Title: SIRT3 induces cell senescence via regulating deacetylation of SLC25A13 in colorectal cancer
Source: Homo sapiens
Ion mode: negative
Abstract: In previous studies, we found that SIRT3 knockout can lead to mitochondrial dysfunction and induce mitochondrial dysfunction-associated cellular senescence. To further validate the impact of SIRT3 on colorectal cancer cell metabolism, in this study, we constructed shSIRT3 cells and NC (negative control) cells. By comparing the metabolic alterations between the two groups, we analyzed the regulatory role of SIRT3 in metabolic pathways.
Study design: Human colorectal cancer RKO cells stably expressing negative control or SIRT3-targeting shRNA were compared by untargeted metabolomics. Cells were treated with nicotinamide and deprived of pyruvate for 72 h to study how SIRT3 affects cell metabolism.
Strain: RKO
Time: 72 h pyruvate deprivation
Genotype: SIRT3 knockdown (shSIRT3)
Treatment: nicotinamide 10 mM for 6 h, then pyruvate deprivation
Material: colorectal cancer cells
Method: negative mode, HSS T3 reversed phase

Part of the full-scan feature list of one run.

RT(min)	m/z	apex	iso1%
11.62	464.2749	3.1e5	-
11.62	93.0327	1.8e5	-
11.62	135.8930	1.7e5	-
11.64	580.2844	1.5e6	27
11.64	536.2974	1.3e6	-
11.64	459.2600	1.0e6	42
11.64	351.2163	5.3e5	-
11.64	458.2045	5.3e5	-
11.64	255.1049	2.2e5	-
11.65	502.2688	1.2e6	26
11.65	584.2273	8.7e5	41
11.65	979.5972	7.7e5	57
11.65	529.2889	6.4e5	-
11.65	518.2479	6.1e5	-
11.65	328.2117	4.1e5	-
11.65	367.1568	3.9e5	-
11.65	283.1904	2.8e5	-
11.65	814.5937	2.3e5	-
11.65	658.2274	2.0e5	-
11.65	136.0386	1.9e5	-
11.65	267.2320	1.8e5	-
11.67	582.3028	8.6e5	34
11.67	253.2156	5.0e5	-
11.67	555.2710	4.4e5	-
11.67	534.3545	3.5e5	-
11.67	467.2841	3.2e5	-
11.69	586.3131	7.3e5	-
11.70	474.2610	2.1e6	30
11.70	243.1954	3.6e5	-
11.70	794.5436	3.2e5	-
11.70	876.5019	2.3e5	-
11.70	91.0281	2.0e5	-
11.70	462.2610	1.8e5	-
11.70	721.4829	1.7e5	-
11.72	480.3081	2.1e6	26
11.72	239.1277	1.8e6	-
11.72	826.5568	1.0e6	-
11.72	314.1962	5.5e5	-
11.72	195.1376	5.3e5	-
11.72	746.4952	4.1e5	-
11.72	820.5662	3.7e5	-
11.72	466.3276	3.7e5	-
11.72	311.2217	3.3e5	-
11.72	578.3249	2.9e5	-
11.72	844.5289	2.7e5	-
11.72	479.3322	2.7e5	-
11.72	404.1487	2.2e5	-
11.72	848.4714	2.2e5	-
11.72	201.1482	1.7e5	-
11.73	540.3181	1.8e6	-
11.73	313.2373	5.4e5	-
11.73	528.2862	4.9e5	-
11.73	285.2060	4.1e5	-
11.73	451.2998	2.9e5	-
11.73	596.3549	2.1e5	-
11.73	611.2453	2.1e5	-
11.73	822.5261	2.0e5	-
11.73	876.5720	2.0e5	-
11.73	83.1693	1.7e5	-
11.75	562.3129	1.6e6	26
11.75	824.5418	1.3e6	-
11.75	526.3134	7.9e5	-
11.75	273.0912	4.6e5	-
11.75	592.3597	3.8e5	-
11.75	720.4789	3.6e5	-
11.75	572.2907	2.1e5	-
11.75	856.6033	2.0e5	-
11.75	91.0282	2.0e5	-
11.77	943.5760	4.6e5	56
11.77	814.5573	2.5e5	-
11.77	760.5459	2.1e5	56
11.77	269.1749	1.9e5	-
11.78	518.2481	1.3e6	23
11.78	550.1858	9.2e5	35
11.78	478.3285	8.4e5	-
11.78	827.5608	5.1e5	-
11.78	632.3181	4.2e5	-
11.78	550.3134	1.8e5	-
11.80	408.2504	9.9e5	-
11.80	438.2608	5.5e5	-
11.80	792.5329	3.9e5	-
11.80	550.3490	3.5e5	-
11.80	818.5513	2.8e5	-
11.80	414.3212	2.8e5	-
11.80	687.5414	2.1e5	-
11.82	266.1023	8.2e5	-
11.82	215.1638	2.8e5	-
11.83	259.0965	1.4e6	-
11.83	265.1799	4.2e5	-
11.85	286.1835	8.0e5	-
11.85	555.3032	4.4e5	31
11.85	656.3180	2.9e5	-
11.85	134.0706	1.7e5	-
11.87	528.2863	1.0e6	23
11.87	610.2428	1.0e6	35
11.87	554.3091	2.5e5	-
11.88	606.3003	1.4e6	35
11.88	1031.6289	9.4e5	56
11.88	993.5913	5.5e5	-
11.88	568.2638	4.4e5	-
11.88	576.2692	3.2e5	-
11.88	339.1651	2.4e5	-
11.88	969.5919	2.4e5	-
11.88	293.1601	2.0e5	-
11.90	524.3335	1.3e6	28
11.90	315.2527	6.7e5	-
11.90	608.3187	3.7e5	-
11.90	582.3392	3.5e5	-
11.90	638.2377	3.0e5	-
11.90	600.2011	3.0e5	-
11.90	279.2319	1.9e5	-
11.90	577.3238	1.8e5	-
11.90	466.2917	1.7e5	-
11.93	273.0759	2.0e6	16
11.93	398.2644	1.2e6	-
11.93	498.3188	3.2e5	-
11.93	592.2634	2.4e5	-
11.93	91.0282	2.2e5	-
11.95	438.2607	4.9e5	25
11.95	496.3030	3.3e5	-
11.96	325.2735	2.1e5	-
11.98	588.3285	1.7e6	31
11.98	580.3599	1.7e5	-
11.98	504.3073	1.7e5	-
12.00	434.2662	2.2e5	-
12.00	293.2112	1.7e5	-
12.01	612.3283	1.9e6	37
12.01	552.3651	9.8e5	32
12.01	145.0498	9.7e5	-
12.01	269.2112	8.3e5	-
12.01	243.1953	7.3e5	-
12.01	205.9649	3.0e5	-
12.01	544.2639	2.2e5	-
12.03	464.2763	2.0e6	23
12.03	315.2527	1.8e6	15
12.03	540.3296	3.3e5	-
12.03	524.2976	2.4e5	-
12.03	317.2109	1.7e5	-
12.04	285.2060	3.3e5	-
12.04	422.2282	2.2e5	-
12.04	82.0392	1.8e5	-
12.06	267.1956	1.9e5	-
12.08	99.9239	1.5e6	-
12.08	96.0548	1.8e5	-
12.09	580.2328	3.9e5	-
12.09	138.0290	2.2e5	-
12.09	437.2893	2.1e5	-
12.09	190.0718	1.9e5	-
12.09	548.2952	1.7e5	-
12.09	106.0427	1.7e5	-
12.11	145.0501	1.6e6	-
12.11	130.0392	9.2e5	-
12.11	374.1383	4.4e5	-
12.11	105.0439	1.9e5	-
12.12	107.0425	1.4e6	-
12.12	390.2384	5.5e5	-
12.12	91.0282	2.5e5	-
12.12	104.0235	2.2e5	-
12.12	884.5340	1.9e5	-
12.14	761.5137	1.8e5	-
12.14	112.0215	1.8e5	-
12.14	162.0656	1.6e5	-
12.16	132.9216	1.8e6	-
12.16	502.2923	1.6e6	32
12.16	565.3320	7.6e5	-
12.16	118.9250	7.5e5	-
12.16	488.0790	5.6e5	-
12.16	552.3288	4.9e5	32
12.16	164.0333	3.3e5	-
12.16	886.5493	2.2e5	-
12.16	116.9231	1.9e5	-
12.17	241.1797	2.6e5	-
12.17	116.9311	1.9e5	-
12.17	874.4879	1.9e5	70
12.17	581.2352	1.7e5	-
12.19	145.9218	1.3e6	-
12.19	132.0549	6.7e5	-
12.19	584.3181	6.0e5	-
12.19	528.2713	3.0e5	-
12.19	876.5021	1.9e5	-
12.20	271.2268	1.3e6	-
12.20	422.2662	3.4e5	-
12.22	404.1486	2.4e5	-
12.22	91.0282	1.7e5	-
12.22	848.4716	1.6e5	-
12.24	295.2266	1.3e6	-
12.24	610.3338	9.6e5	33
12.24	270.2065	4.0e5	-
12.24	343.2264	3.2e5	-
12.24	205.9358	1.8e5	-
12.24	228.9928	1.7e5	-
12.25	239.0661	5.6e5	-
12.25	96.8357	2.7e5	-
12.27	319.2265	1.4e6	18
12.29	112.9837	1.9e6	-
12.29	502.2922	1.3e6	31
12.29	640.3444	2.3e5	-
12.30	187.1053	2.3e5	-
12.30	115.9145	2.2e5	-
12.32	91.0283	1.8e5	-
